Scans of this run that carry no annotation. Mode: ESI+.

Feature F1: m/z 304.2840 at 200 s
pk 95.0841 10
pk 105.0726 8
pk 118.0809 10
pk 122.0779 17
pk 130.9327 11
pk 167.0116 8
pk 169.1919 12
pk 185.0786 11
pk 194.9879 8
pk 197.0829 9
pk 208.9115 8
pk 221.0276 9
pk 222.0333 11
pk 230.0000 19
pk 230.9436 8
pk 237.0984 11
pk 263.0882 9
pk 266.1198 11
pk 276.9213 10
pk 279.9925 11
pk 292.8328 10
pk 304.2884 100

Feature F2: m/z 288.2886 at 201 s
pk 170.9584 4
pk 194.0256 4
pk 227.1986 5
pk 240.9619 5
pk 243.0909 4
pk 245.9954 7
pk 251.1945 5
pk 260.0222 9
pk 270.2786 4
pk 272.1280 6
pk 282.9264 7
pk 288.2918 100

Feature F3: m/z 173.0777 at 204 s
pk 84.9608 6
pk 130.0601 13
pk 131.9229 3
pk 135.0506 4
pk 147.8257 3
pk 149.9366 5
pk 149.9753 4
pk 150.0119 13
pk 173.0782 100

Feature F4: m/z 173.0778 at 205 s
pk 90.9024 6
pk 130.0585 7
pk 131.0295 8
pk 131.9275 12
pk 132.0038 16
pk 134.9437 3
pk 149.9157 5
pk 149.9403 19
pk 150.0130 37
pk 158.0592 10
pk 168.0915 9
pk 173.0765 100

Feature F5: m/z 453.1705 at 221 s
pk 158.9280 19
pk 250.0850 6
pk 278.9655 9
pk 279.0070 7
pk 281.1180 11
pk 290.9099 8
pk 296.8903 8
pk 307.1993 9
pk 312.9732 8
pk 326.8589 6
pk 360.9860 8
pk 361.0383 13
pk 369.4296 16
pk 369.7833 11
pk 375.8871 12
pk 376.8617 7
pk 386.9610 12
pk 416.9526 6
pk 417.2362 7
pk 421.9730 6
pk 439.3260 8
pk 453.1694 100

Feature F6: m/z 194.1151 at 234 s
pk 89.0584 8
pk 115.0231 3
pk 124.9568 6
pk 133.0876 13
pk 135.0438 39
pk 140.9929 3
pk 149.0125 17
pk 168.0207 8
pk 170.9918 7
pk 178.9811 8
pk 186.9561 5
pk 194.1181 100

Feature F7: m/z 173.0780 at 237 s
pk 90.9033 7
pk 131.9302 10
pk 131.9843 6
pk 132.8889 8
pk 134.0148 7
pk 141.0015 5
pk 149.0074 9
pk 149.9388 20
pk 150.0147 15
pk 157.0760 9
pk 167.9523 12
pk 171.0486 8
pk 173.0767 100

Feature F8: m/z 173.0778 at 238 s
pk 103.0731 5
pk 130.0630 4
pk 131.9039 4
pk 131.9363 4
pk 132.0034 8
pk 132.1001 2
pk 132.8550 2
pk 140.0313 4
pk 141.9430 3
pk 149.9207 4
pk 149.9439 10
pk 150.0110 9
pk 167.9494 3
pk 173.0773 100

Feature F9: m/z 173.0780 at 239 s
pk 84.9587 5
pk 102.9558 3
pk 111.9338 3
pk 118.9863 6
pk 128.9908 5
pk 131.0046 4
pk 131.9322 9
pk 132.0024 5
pk 140.0320 6
pk 149.8991 3
pk 150.0146 16
pk 155.9789 3
pk 167.9499 5
pk 170.0673 5
pk 173.0765 100

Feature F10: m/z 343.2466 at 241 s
pk 82.9688 4
pk 132.8501 7
pk 139.9862 4
pk 145.0697 4
pk 163.0747 4
pk 170.9486 5
pk 227.0551 4
pk 236.8347 3
pk 250.9464 5
pk 257.0443 5
pk 280.0113 5
pk 283.2572 4
pk 296.9175 4
pk 300.0390 6
pk 303.0619 5
pk 307.9609 5
pk 318.8787 5
pk 321.1209 7
pk 332.2126 5
pk 337.8742 4
pk 341.2579 11
pk 343.2462 100

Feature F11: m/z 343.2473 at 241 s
pk 77.0020 49
pk 79.0195 30
pk 99.1167 40
pk 133.0560 37
pk 150.8953 48
pk 163.0539 35
pk 163.0697 32
pk 170.9026 51
pk 185.9551 48
pk 195.0234 54
pk 240.2309 37
pk 256.1187 35
pk 276.3324 46
pk 278.9432 44
pk 284.9422 32
pk 284.9833 30
pk 303.0270 41
pk 307.0685 32
pk 309.9010 33
pk 313.0381 100
pk 324.9060 38
pk 341.2514 97

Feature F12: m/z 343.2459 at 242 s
pk 150.9389 10
pk 164.0854 8
pk 166.9761 7
pk 177.0187 8
pk 214.9207 7
pk 217.9835 10
pk 231.0168 15
pk 238.0363 9
pk 238.9514 9
pk 240.2323 6
pk 240.9972 9
pk 265.0992 8
pk 272.9536 7
pk 283.0868 8
pk 286.0787 8
pk 297.2172 7
pk 300.9088 7
pk 323.2725 8
pk 325.2500 9
pk 341.2193 7
pk 341.2597 8
pk 343.2462 100

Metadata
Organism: Mus musculus
MS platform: maXis
Health: autism spectrum disorder model
Project: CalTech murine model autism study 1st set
